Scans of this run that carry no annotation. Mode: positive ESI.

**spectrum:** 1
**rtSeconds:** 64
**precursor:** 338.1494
       Mass  I(rel) (%)
    84.0385         100
    86.0906          27
   102.0502          82
   116.0640          16
   129.0983          16
   130.0462          85
   136.0732          29
   148.0589          94
   155.0808          24
   157.0964          34
   167.0826          22
   180.0766          39
   181.0604          37
   185.0935          13
   193.0961          23
   199.0710          28
   207.1042          13
   217.0809          51
   227.0688          33
   235.0900          21
   245.0781          87
   296.1299          13
   298.1424          32
   311.1292          19
   314.1362          13
   316.1649          14
   323.1526          15
   326.1380          12

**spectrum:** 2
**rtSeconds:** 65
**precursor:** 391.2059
       Mass  I(rel) (%)
    84.0377          60
    84.0746          32
    86.0899          21
   102.0496          29
   110.0668          99
   120.0768          39
   129.1001          24
   130.0462          48
   138.0630          12
   147.0735          26
   148.0580          63
   178.1330          38
   217.0821          12
   217.1368          17
   223.1559          55
   230.1410          21
   234.1249          21
   244.1310         100
   245.1306          26
   251.1508          25
   271.1731          11
   277.1662          11
   309.1834          13
   355.1922          29
   361.1988          17
   373.2028          27
   376.1937          49
   391.2053          61

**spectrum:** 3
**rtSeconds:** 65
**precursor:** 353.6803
       Mass  I(rel) (%)
    84.0381           8
    84.0749          21
    86.0904          35
   102.0510           9
   104.0483          32
   110.0680           5
   120.0769          19
   127.0833          87
   129.0999          25
   130.0835          23
   147.1106          47
   159.0735          11
   166.0870          12
   175.0887         100
   176.0910           9
   181.0603           7
   187.0710          11
   201.1256          10
   203.0861          23
   223.1062           6
   245.0774          21
   260.1992          87
   261.0951           7
   301.1675           8
   318.1604           8
   318.6622           5
   329.6749           8
   353.6776           8

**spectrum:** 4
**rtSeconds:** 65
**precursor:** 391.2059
       Mass  I(rel) (%)
    84.0376          48
    84.0735          27
    86.0901          21
   102.0495          50
   110.0665          97
   120.0775          28
   129.0987          13
   130.0471          58
   147.0746          23
   148.0583          55
   178.1326          61
   216.1246          12
   217.1343          22
   223.1558          53
   230.1387          27
   234.1231          27
   239.1528          14
   240.1366          12
   244.1317         100
   245.1302          19
   249.1724          13
   251.1533          23
   277.1690          16
   309.1831          19
   355.1919          30
   373.2038          15
   376.1925          34
   391.2059          54

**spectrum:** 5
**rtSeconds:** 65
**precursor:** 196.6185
       Mass  I(rel) (%)
    82.0566          12
    84.0386          32
    86.0759          15
    86.0922          35
    93.0385          30
    95.0548          47
    98.0528          12
   108.0509          12
   110.0658          79
   111.0704          10
   112.1056          49
   116.0655         100
   117.0682          20
   120.0867          14
   124.0161          12
   125.0858          24
   128.0023          16
   136.0855          43
   139.0662          10
   139.0826          15
   141.0642          21
   146.0684          11
   152.1037          21
   154.0811          16
   155.0856          17
   164.0843          17
   169.1335          17
   195.1123          19

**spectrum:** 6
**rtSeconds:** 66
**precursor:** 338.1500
       Mass  I(rel) (%)
    84.0381          94
    84.0744          22
   102.0490          25
   110.0657          32
   120.0766          37
   129.0999          19
   130.0466          53
   134.0680          42
   136.0738          26
   148.0580         100
   157.0950          28
   166.0861          30
   167.0790          23
   180.0777          68
   181.0593          24
   193.0959          24
   199.0687          41
   217.0856          31
   227.0656          22
   235.0885          21
   244.1272          19
   244.1726          22
   245.0790          41
   259.0947          18
   296.1226          23
   298.1330          16
   314.1283          20
   321.1567          30

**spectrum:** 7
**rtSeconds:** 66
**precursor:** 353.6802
       Mass  I(rel) (%)
    84.0744          16
    86.0896          37
   102.0488          14
   104.0484          42
   120.0767          25
   127.0829         100
   128.0854           6
   129.0978          25
   130.0838          19
   141.0623           7
   147.1109          44
   156.0750           8
   159.0738           9
   166.0846          20
   175.0899          83
   176.0895           6
   181.0570           7
   187.0719           9
   188.0737           7
   203.0826          13
   217.0843           8
   223.1060           6
   233.0982          12
   245.0815          10
   260.1984          51
   294.1570           6
   301.1758           7
   329.6783          10

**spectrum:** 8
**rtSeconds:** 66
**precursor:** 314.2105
       Mass  I(rel) (%)
    84.0364           7
    84.0748           3
    86.0890          26
   100.0704           7
   110.0649           4
   111.0657           6
   112.0810           4
   116.0658           6
   129.1000           8
   142.0777           4
   143.1159           6
   157.0936           5
   169.1319          88
   170.1340          15
   173.0923           4
   185.0928           5
   197.1291         100
   198.1327           9
   201.1252           4
   215.1384          10
   217.0979           4
   217.1221           3
   217.1539          23
   228.1529           3
   229.1636           4
   251.1501           5
   284.1623           4
   314.2097          33

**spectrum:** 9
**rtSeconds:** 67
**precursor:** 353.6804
       Mass  I(rel) (%)
    84.0737          17
    86.0898          40
   102.0496          15
   104.0480          47
   110.0679          11
   120.0766          42
   127.0831         100
   128.0867          11
   129.0992          20
   130.0824          17
   141.0625           9
   147.1109          47
   159.0759          29
   166.0836          19
   175.0887          94
   176.0914           9
   177.0844          12
   181.0631           9
   187.0688          17
   199.0758           9
   203.0886          35
   223.1066           9
   233.0972          13
   245.0785          20
   260.1989          47
   281.1086           8
   301.1713           9
   330.1802          11

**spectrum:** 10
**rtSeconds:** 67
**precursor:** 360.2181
       Mass  I(rel) (%)
    83.0550           4
    84.0384           4
    84.0727          11
    86.0904         100
    87.0959           4
   110.0658          39
   111.0726           3
   116.0671          44
   127.0831          12
   129.0987          23
   132.0971           3
   133.0538           3
   156.0755          13
   171.0552           4
   175.0893           7
   181.0996           4
   184.0969           5
   199.1804          66
   200.1862           5
   209.0918           6
   227.1757          42
   228.1793           9
   234.1262           4
   235.1177           5
   247.1303          35
   289.1584          17
   358.1842           7
   360.2162          11

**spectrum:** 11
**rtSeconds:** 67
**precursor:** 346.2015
       Mass  I(rel) (%)
    84.0379           6
    86.0891          17
   102.0501          10
   110.0665           7
   116.0672           6
   118.0824          14
   129.1004           4
   136.0739           2
   175.1066           3
   183.1104          14
   183.1477           3
   199.1848           5
   201.1235          51
   202.1258           5
   205.1004           4
   211.1427           3
   227.1378           3
   229.1190         100
   230.1217          10
   233.0868           3
   233.1157           2
   244.1655           4
   247.1302          13
   328.1843           3
   341.2248           3
   344.1632           5
   344.1916           6
   346.1994          10

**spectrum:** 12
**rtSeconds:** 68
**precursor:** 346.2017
       Mass  I(rel) (%)
    84.0381           9
    84.0748           2
    86.0907          19
   102.0503          10
   118.0817          14
   120.0783           2
   129.0997           2
   130.0466           2
   138.0885           3
   156.0760           2
   158.0903           3
   183.1117          13
   183.1499           5
   199.1813          16
   200.1824           2
   201.1232          66
   202.1265           4
   205.1003           3
   211.1437           7
   227.1768           7
   229.1196         100
   230.1229          13
   233.1044           3
   247.1316          19
   248.1308           2
   328.2249           3
   344.1990           3
   346.1997           8

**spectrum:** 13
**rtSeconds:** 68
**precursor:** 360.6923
       Mass  I(rel) (%)
    84.0361           9
    84.0747          15
    86.0903         100
   102.0477           6
   110.0663          50
   114.0870           5
   116.0658          64
   129.0974          23
   150.0550           5
   156.0741           8
   156.0978           7
   176.1165           8
   184.1010           6
   198.1333           5
   199.1812          57
   200.1835           6
   209.0901           5
   226.1205           5
   227.1803          22
   228.1763           5
   239.1435           5
   244.1346           5
   247.1320          21
   253.1350           8
   289.1599          29
   303.1553           5
   312.1654           5
   360.6927          67

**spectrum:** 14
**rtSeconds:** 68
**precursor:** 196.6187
       Mass  I(rel) (%)
    83.0563          16
    85.0559          14
    86.0902          54
    95.0552          42
   100.0693          17
   103.9510          14
   105.0655          10
   110.0659          87
   111.0903          14
   112.1059         100
   113.1101          10
   116.0666          73
   121.0704          10
   125.0823           9
   127.0832          11
   129.1009          10
   136.0831          17
   142.9508          17
   149.1028           9
   152.1059          11
   153.0642          46
   154.0757           9
   157.0772          10
   164.0844          14
   169.1323          11
   173.1189          18
   181.0927          10
   195.1089          15

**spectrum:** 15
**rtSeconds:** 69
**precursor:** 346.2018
       Mass  I(rel) (%)
    84.0383           4
    86.0903          26
   102.0499           9
   116.0673           2
   118.0824           5
   183.1123           8
   183.1484           2
   199.1800          34
   200.1839           3
   201.1230          54
   202.1275           5
   215.1382           2
   227.1764          14
   229.1192         100
   230.1227          10
   233.1507           4
   247.1307          16
   248.1299           3
   328.2235           2
   346.2022           7

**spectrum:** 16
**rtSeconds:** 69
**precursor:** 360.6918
       Mass  I(rel) (%)
    84.0377          20
    84.0750          29
    86.0899          87
    87.0938          10
   102.0499           7
   110.0664          80
   116.0662         100
   117.0715           7
   129.0988          52
   130.1028           6
   152.0800           7
   156.0755          10
   156.1008           5
   166.0562           8
   176.1164          14
   199.1797          74
   209.0970           6
   226.1195          15
   227.1769          28
   229.1131           6
   234.1275           6
   244.1306          13
   247.1282          28
   251.1460           6
   289.1608          47
   303.1559          14
   337.1497           8
   360.6920          79

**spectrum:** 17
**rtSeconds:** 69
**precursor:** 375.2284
       Mass  I(rel) (%)
    84.0380          89
    84.0750          21
    86.0898         100
   102.0490          29
   120.0761          72
   125.0662          15
   129.0989          72
   130.0465          47
   136.0734          22
   147.0717          21
   153.0623          23
   157.0917          31
   165.0960          14
   171.1114          19
   187.1060          20
   189.1216          30
   198.0858          17
   205.1176          54
   227.1400          14
   233.1322          32
   242.1865          15
   261.1238          19
   270.1801          24
   276.1291          16
   277.1343          13
   312.1925          15
   373.2822          43
   375.2292          21

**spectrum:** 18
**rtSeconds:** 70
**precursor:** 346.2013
       Mass  I(rel) (%)
    84.0377          15
    84.0760          12
    85.0211           4
    85.0380           4
    86.0902          97
    87.0940           6
   102.0498           7
   110.0615           8
   112.0792           5
   116.0667          10
   118.0830           6
   120.0796           5
   129.0995          11
   183.1127           9
   191.0950           4
   199.1796          66
   200.1853           7
   201.1241          66
   202.1335           7
   205.1028           7
   227.1761          27
   229.1186         100
   230.1204          13
   233.1508          11
   247.1319          18
   283.1738           6
   302.1875           4
   328.1922           8

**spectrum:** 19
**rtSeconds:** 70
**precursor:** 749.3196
       Mass  I(rel) (%)
    84.0364           8
    86.0899           8
   120.0775          77
   130.0471           9
   147.0750          29
   153.0653           8
   165.1022          33
   166.1016           9
   171.0747           8
   181.0593          12
   186.0909          14
   198.0884          11
   199.0705          16
   241.0839           9
   242.0806          11
   244.1303           9
   259.1085          13
   276.1329          45
   311.1042           9
   328.1198          22
   345.1595          16
   397.1425          13
   426.1042           9
   457.1686          13
   474.1983          28
   603.2477          12
   609.2029          11
   749.3177         100

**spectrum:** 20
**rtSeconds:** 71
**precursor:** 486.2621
       Mass  I(rel) (%)
    84.0376          10
    86.0908           3
   102.0506           5
   120.0763           3
   129.0624          12
   147.0723          10
   181.1013           2
   183.1468           2
   217.1323           4
   229.1559         100
   230.1157           3
   230.1571           9
   240.1002          10
   241.0865           3
   244.1284          10
   245.1310           8
   258.1093          12
   259.1122           3
   341.1866           3

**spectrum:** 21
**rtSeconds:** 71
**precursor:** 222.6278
       Mass  I(rel) (%)
    84.0384          54
    85.0394           3
    86.0901          21
   102.0473           5
   104.0483           4
   115.0801          18
   116.0671           9
   116.0881           4
   120.0727           4
   126.0889           6
   128.1052           4
   129.0991           6
   130.0454         100
   130.0823           4
   131.0509          12
   136.0952          10
   141.0697           4
   147.0798           4
   151.0994           5
   159.0890           3
   166.1223           8
   173.1264          49
   174.0771           5
   174.1328           3
   177.0193           4
   189.0795           4
   201.1213           9
   206.1231           3

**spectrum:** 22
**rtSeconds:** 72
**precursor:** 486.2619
       Mass  I(rel) (%)
    84.0381           8
    86.0905           4
   102.0491           7
   129.0626          12
   132.0981           2
   147.0725           6
   183.1488           2
   212.1043           3
   229.1559         100
   230.1137           2
   230.1597          10
   240.0993           8
   241.0845           3
   244.1311           5
   245.1285           4
   258.1110          16
   341.1896           3
   484.2988           4
   486.2648           3

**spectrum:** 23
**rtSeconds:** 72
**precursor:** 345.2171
       Mass  I(rel) (%)
    84.0744           9
    86.0903         100
    87.0927           6
   110.0666           5
   116.0663           8
   129.0983          54
   130.0850           4
   143.1167           8
   147.1070           4
   157.0945          48
   158.0992           8
   171.1128          40
   172.1141           5
   175.1063          57
   176.1059           5
   189.1228           9
   199.1766           6
   200.1376           6
   201.1183           5
   213.1612           5
   225.1650           8
   227.1102           5
   229.1198           5
   232.1295          28
   242.1875          13
   247.1131          18
   270.1831          25
   345.2150          15

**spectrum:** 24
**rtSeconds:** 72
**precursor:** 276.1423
       Mass  I(rel) (%)
    83.0535           4
    84.0377          15
    86.0899          24
   102.0513           2
   110.0666          43
   116.0664          68
   117.0688           4
   119.0444           2
   120.0766          74
   121.0809           6
   129.0982           5
   136.0722           5
   138.0631           2
   155.0907          10
   186.0888           6
   221.1019           3
   231.1138          52
   232.1174           9
   248.1148           2
   249.0987           6
   259.1093         100
   260.1140          13
   266.1267          25
   271.1764           5

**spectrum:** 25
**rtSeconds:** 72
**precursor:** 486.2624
       Mass  I(rel) (%)
    84.0373           9
    86.0888           3
   102.0499           8
   120.0761           3
   129.0620          13
   147.0748           9
   212.1028           2
   217.1331           2
   229.1556         100
   230.1123           4
   230.1585          10
   240.0992          10
   241.0863           3
   244.1306           7
   245.1293           4
   258.1113          17
   259.1131           3
   341.1848           3
   484.2962           5
   486.2610           5

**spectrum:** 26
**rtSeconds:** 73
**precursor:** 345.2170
       Mass  I(rel) (%)
    84.0752          11
    86.0904         100
    87.0965           7
   101.1018           4
   110.0663          14
   127.0833           6
   129.0980          49
   130.1003           5
   143.1147           5
   157.0950          39
   158.0967           4
   169.0946           4
   171.1111          40
   172.1181           7
   173.0875           4
   173.1187           4
   175.1072          86
   176.1114          10
   225.1626           8
   232.1307          40
   242.1901           4
   247.1135          19
   270.1850          29
   271.1840           6
   326.1972           6
   327.2081           7
   343.1982           8
   345.2168          16

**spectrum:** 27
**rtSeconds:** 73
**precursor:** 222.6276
       Mass  I(rel) (%)
    84.0376          63
    84.0715           5
    85.0376           6
    86.0897          18
    87.0517           5
    87.0928           6
   101.0677           5
   114.8902           5
   115.0864           9
   116.0842           5
   118.0791           6
   130.0466         100
   134.0373           5
   136.0673           6
   144.0345           5
   151.0504           8
   158.0102           7
   159.9638           5
   173.1246          22
   174.0817           7
   174.1361           6
   177.1084           5
   183.1471           7
   184.0923           6
   185.0240           5
   199.1059           7
   201.1258           7
   221.0939           5

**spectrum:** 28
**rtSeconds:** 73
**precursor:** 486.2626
       Mass  I(rel) (%)
    84.0378           8
    86.0901           2
   102.0501           9
   120.0753           3
   129.0623           8
   147.0749           6
   217.1339           3
   229.1556         100
   230.1197           2
   230.1588          12
   240.0991           9
   241.0837           3
   244.1299           6
   245.1296           5
   247.1296           3
   258.1115          11
   341.1848           5
   484.2923           2
   486.2650           4

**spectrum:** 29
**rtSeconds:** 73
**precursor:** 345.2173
       Mass  I(rel) (%)
    84.0374           9
    84.0742          16
    86.0902         100
    87.0928           7
   102.0503          12
   110.0668          17
   116.0665          10
   129.0991          53
   130.1012          12
   136.0771           6
   143.1157          11
   155.0842           6
   157.0945          27
   171.1109          21
   172.1109           6
   175.1078          58
   176.1146           8
   204.1095           5
   211.1167           6
   225.1615          10
   229.1185           7
   232.1300          31
   247.1101          16
   248.1154           7
   270.1808          22
   271.1819           7
   341.2239           8
   345.2161          18

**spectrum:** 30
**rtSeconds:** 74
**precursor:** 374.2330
       Mass  I(rel) (%)
    84.0384          14
    84.0739           7
    86.0897         100
    87.0950           4
   102.0497           4
   110.0679           3
   116.0641           3
   129.0604           4
   129.0988           8
   130.0469           9
   136.0710           5
   143.1151           3
   147.0757           5
   148.0586          17
   150.0540           4
   199.1800          88
   200.1854          10
   205.1205           4
   209.0945           3
   219.1344           4
   227.1766          55
   228.1820           7
   229.1550           5
   247.1133           6
   261.1461          53
   262.1485           5
   330.6588           3
   374.2287           5

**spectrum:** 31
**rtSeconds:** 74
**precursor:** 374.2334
       Mass  I(rel) (%)
    84.0377           5
    84.0745           6
    86.0900         100
    87.0937           5
   102.0492           3
   104.0479           3
   116.0663           4
   129.0992           9
   130.0448           5
   136.0721           4
   147.0729           5
   148.0587          22
   150.0570           4
   171.1118           3
   187.1090           4
   199.1805          91
   200.1835           8
   205.1186           8
   227.1768          77
   228.1794           7
   229.1553           4
   243.1334           3
   247.1118           6
   261.1472          53
   262.1497           6
   266.1330           6
   348.1824           2
   374.2336           7

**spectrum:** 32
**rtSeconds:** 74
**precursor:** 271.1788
       Mass  I(rel) (%)
    84.0376           9
    85.0230           6
    86.0901         100
    87.0951          13
    98.0551           4
   102.0504           5
   110.0651           6
   116.0668           4
   127.0828          20
   130.0615           7
   130.0906           5
   133.1022           3
   143.1149           8
   155.0809          19
   157.0790           4
   157.1055           4
   159.0938           4
   169.1316           7
   171.1120          16
   175.1180          23
   186.1232          38
   207.0733           3
   219.1011           6
   222.0368           4
   242.1947          11
   254.1554           3
   256.1445           5
   257.1572           7

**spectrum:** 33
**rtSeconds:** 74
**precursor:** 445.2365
       Mass  I(rel) (%)
    84.0376           2
    86.0903          14
   130.0477           5
   147.0755           4
   166.0524           2
   173.1279          10
   201.1247           6
   217.1200           6
   229.1542           3
   244.1317          25
   245.1145         100
   246.1174          11
   263.1079          25
   264.1091           3
   445.2393           5

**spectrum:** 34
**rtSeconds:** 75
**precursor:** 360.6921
       Mass  I(rel) (%)
    84.0378           9
    84.0741          13
    86.0907           9
   110.0666          50
   111.0684           4
   116.0664         100
   117.0702           5
   129.0989          29
   156.0746           5
   166.0609           5
   176.1169           6
   181.0594           3
   213.1589           3
   226.1198           5
   234.1289           2
   235.1230           3
   239.1453           4
   251.1536           3
   253.1299           5
   289.1610          34
   290.1640           3
   303.1590          13
   305.1763           3
   312.1674           3
   337.1545           2
   352.1811           4
   355.1635           5
   360.6925          88

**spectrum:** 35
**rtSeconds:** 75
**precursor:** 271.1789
       Mass  I(rel) (%)
    84.0377           2
    84.0749           4
    85.0228           5
    86.0900         100
    87.0953          11
   110.0685           3
   112.0830           5
   116.0681           9
   127.0842          14
   128.0883           4
   138.0590           3
   143.1145           5
   155.0796          14
   157.1060          11
   158.0932           4
   169.1328           6
   171.1124           8
   175.1164          26
   186.1227          36
   197.1243           4
   211.1441           3
   219.1144           4
   242.2007           6
   254.1537           3
   256.1520           3
   257.1592           3
   263.0970           3
   271.1796           3

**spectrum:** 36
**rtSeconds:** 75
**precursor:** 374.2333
       Mass  I(rel) (%)
    84.0390           5
    84.0742           7
    86.0901         100
   102.0503           5
   104.0495           6
   116.0663          17
   120.0765          10
   129.0602           5
   129.0965           6
   130.0476           5
   136.0730          39
   148.0569          19
   159.1111           5
   181.0972           5
   187.1071           9
   189.1190           4
   195.1496           4
   199.1810          69
   200.1830           5
   221.0963           4
   227.1780          49
   228.1798           5
   235.1425          13
   247.1109           6
   261.1465          49
   262.1484           7
   263.1420           6
   374.2347           8

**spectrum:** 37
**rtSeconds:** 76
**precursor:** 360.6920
       Mass  I(rel) (%)
    84.0373           8
    84.0739          11
    86.0900           9
    88.0322           3
   110.0668          43
   116.0666         100
   117.0695           6
   129.0987          27
   156.0751           4
   166.0605           5
   176.1184           5
   181.0606           4
   213.1616           4
   226.1206           4
   234.1240           2
   235.1221           4
   239.1478           4
   244.1317           3
   251.1517           5
   253.1326           6
   289.1611          36
   303.1591           9
   312.1689           3
   337.1533           2
   351.6875           3
   352.1779           4
   355.1667           5
   360.6920          92

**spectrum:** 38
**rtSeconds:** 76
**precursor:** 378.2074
       Mass  I(rel) (%)
   116.0664          68
   117.0693           2
   119.0447           5
   136.0726         100
   137.0762           7
   235.1448          72
   236.1487           5
   263.1420          21
   264.1478           3
   279.1374          14
   280.1415           3
   378.2097           4

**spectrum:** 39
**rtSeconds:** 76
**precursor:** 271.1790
       Mass  I(rel) (%)
    84.0386           4
    84.0749           5
    86.0901         100
    87.0918           5
   102.0491           4
   112.0774           7
   115.0836           4
   116.0669           5
   120.0764          10
   127.0819          24
   130.0572           4
   130.0947           5
   143.1166           7
   155.0795           8
   156.0786           3
   157.1054           4
   158.0856           5
   169.1328           4
   171.1132           6
   175.1169          13
   176.1220           4
   185.1155           4
   186.1237          51
   215.1440           3
   257.1676           3
   264.1443           4
   268.1422           4
   271.1790           6

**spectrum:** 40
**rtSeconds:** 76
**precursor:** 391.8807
       Mass  I(rel) (%)
    84.0373          18
    84.0742         100
    86.0899          55
    87.0920           6
   102.0499          17
   110.0660           9
   116.0657           6
   120.0759          24
   129.0990          35
   130.0451          14
   132.0739           8
   139.0842           7
   147.0750          16
   195.1135           6
   199.1083          22
   217.1189          62
   218.1233           7
   226.1204           8
   230.1435           8
   231.0997           8
   233.1655          13
   244.1308          53
   245.1344          15
   261.1620           6
   355.1920          13
   373.1987           7
   380.2025          21
   385.8769           9

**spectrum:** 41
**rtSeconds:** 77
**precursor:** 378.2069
       Mass  I(rel) (%)
    91.0479           3
   116.0664          79
   117.0700           5
   119.0461           5
   136.0724         100
   137.0749           6
   169.1337           2
   197.1274           3
   235.1452          83
   236.1492          11
   263.1413          31
   264.1440           4
   279.1364          18
   280.1408           3

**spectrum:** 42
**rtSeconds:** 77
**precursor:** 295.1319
       Mass  I(rel) (%)
    84.0378          24
    84.0743           5
    86.0888           5
   103.0485           7
   107.0450           2
   120.0769         100
   121.0794          10
   130.0461           8
   131.0458           4
   136.0717           3
   147.1113           2
   149.0559           2
   157.0946           2
   166.0845          75
   167.0871          10
   179.1269           3
   186.0917           8
   205.0964           2
   232.0995           9
   233.0993           2
   278.1032          12
   295.1313          13

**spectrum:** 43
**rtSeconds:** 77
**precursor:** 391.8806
       Mass  I(rel) (%)
    84.0374          19
    84.0743         100
    86.0899          68
   101.0650           7
   102.0498          11
   110.0681           9
   116.0650           7
   120.0611           9
   120.0776          12
   129.0990          50
   130.0458          15
   132.0768           7
   147.0733          20
   199.1070          18
   203.0986           7
   217.1200          79
   218.1249           9
   226.1181          16
   227.1019           6
   230.1403          15
   244.1299          56
   245.1332          16
   355.1891          13
   358.1955           7
   371.2086           7
   380.2007          22
   385.8780          14
   386.2116          17

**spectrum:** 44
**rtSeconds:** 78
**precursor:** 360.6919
       Mass  I(rel) (%)
    84.0378           7
    84.0742          12
    86.0910           7
    88.0329           2
   110.0664          47
   111.0699           3
   116.0662         100
   117.0702           5
   129.0984          24
   130.1019           2
   156.0740           4
   166.0592           4
   176.1182           6
   181.0584           2
   223.1566           2
   226.1196           5
   235.1206           4
   239.1450           5
   251.1510           5
   253.1312           4
   289.1604          37
   303.1591          12
   312.1641           4
   337.1562           2
   351.6861           2
   352.1824           2
   355.1648           5
   360.6918          87

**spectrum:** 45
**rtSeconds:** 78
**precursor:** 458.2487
       Mass  I(rel) (%)
    84.0744          39
    86.0902          59
   101.1014           6
   116.0666          10
   129.0986          41
   130.1015           5
   131.1129           6
   183.1484           9
   197.1661          14
   199.1799          10
   200.1768           4
   203.1026         100
   204.1071           8
   228.1716          10
   229.1558          20
   239.1504           6
   240.1391           5
   242.1497           9
   244.1295           6
   245.1159          17
   313.2620           6
   341.2587          42
   342.2626           6
   356.1910          12
   360.6913           7
   373.1753           6
   456.3232          52
   458.2481           5

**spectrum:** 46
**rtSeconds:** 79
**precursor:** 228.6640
       Mass  I(rel) (%)
    84.0395           4
    84.0738         100
    85.0749           3
    86.0908          49
    87.0925           7
   101.1026          10
   110.0660           3
   112.0696           7
   112.1057           3
   116.0662          88
   117.0666          13
   122.0627           2
   129.0991          76
   130.1029           4
   138.1257          10
   157.1325          10
   181.1008           2
   183.1507          19
   184.1484           4
   197.1634          14
   200.1770           7
   206.1341           2
   207.1531           2
   210.0738           3
   210.1601          16
   211.1098           4
   211.1471           4
   227.1366           3

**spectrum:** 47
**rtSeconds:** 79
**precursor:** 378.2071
       Mass  I(rel) (%)
    86.0909           3
    91.0470           4
   116.0663          73
   117.0690           3
   119.0449           6
   120.0749           3
   136.0721         100
   137.0757           4
   190.1241           2
   235.1450          79
   236.1482           7
   263.1416          34
   264.1435           2

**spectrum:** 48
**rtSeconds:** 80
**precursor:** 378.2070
       Mass  I(rel) (%)
    84.0373           3
    86.0901           2
    91.0471           4
   110.0667           2
   116.0662          87
   117.0705           3
   119.0464           9
   136.0723         100
   137.0766           6
   215.1409           5
   235.1455          84
   236.1481          10
   263.1413          36
   264.1419           6

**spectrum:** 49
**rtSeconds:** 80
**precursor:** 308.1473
       Mass  I(rel) (%)
    84.0370          38
    84.0740          48
    86.0902          11
   102.0506          10
   104.0475          26
   110.0674          11
   116.0663          13
   129.0981         100
   130.0462          10
   133.0280          11
   139.0812           6
   150.0568          31
   171.0928           9
   181.0983          11
   185.0922           5
   188.0699          20
   195.1135          12
   205.0964          28
   209.0925           9
   211.1191          19
   212.1419           7
   222.1212          25
   227.1029           6
   240.1364          34
   247.1119           7
   275.1408          31
   284.1453          51
   285.1503           6

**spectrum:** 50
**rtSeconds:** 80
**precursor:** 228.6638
       Mass  I(rel) (%)
    84.0737          51
    86.0902          71
   107.0406           6
   113.0934           5
   114.0785           9
   116.0666         100
   129.0977          77
   147.0867           6
   153.1405           7
   154.1560           6
   155.1105           7
   156.0780           6
   166.0561           6
   170.0615           7
   171.1087           6
   179.1151           6
   183.1474           8
   193.1534           6
   196.1333           6
   197.1604          31
   198.1533           9
   210.0758          12
   210.1629           9
   211.1060           8
   211.1494          11
   214.0929           7
   219.0824           8
   227.1041          16

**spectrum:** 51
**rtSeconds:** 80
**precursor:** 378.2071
       Mass  I(rel) (%)
    91.0482           3
   116.0663          80
   117.0711           3
   119.0443           6
   136.0726         100
   137.0768           8
   190.1198           3
   215.1418           3
   235.1457          84
   236.1484           7
   263.1419          34
   264.1437           4

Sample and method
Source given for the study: Homo sapiens
Acquired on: maXis
Run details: method: C18 reverse phase, positive ESI, maXis Impact HD; extract: SPE, 100% methanol elution; strain: Staphylococcus epidermidis NIHLM001; material: culture supernatant; medium: tryptic soy broth; setting: aerobic
Dataset: HMP cultures full set
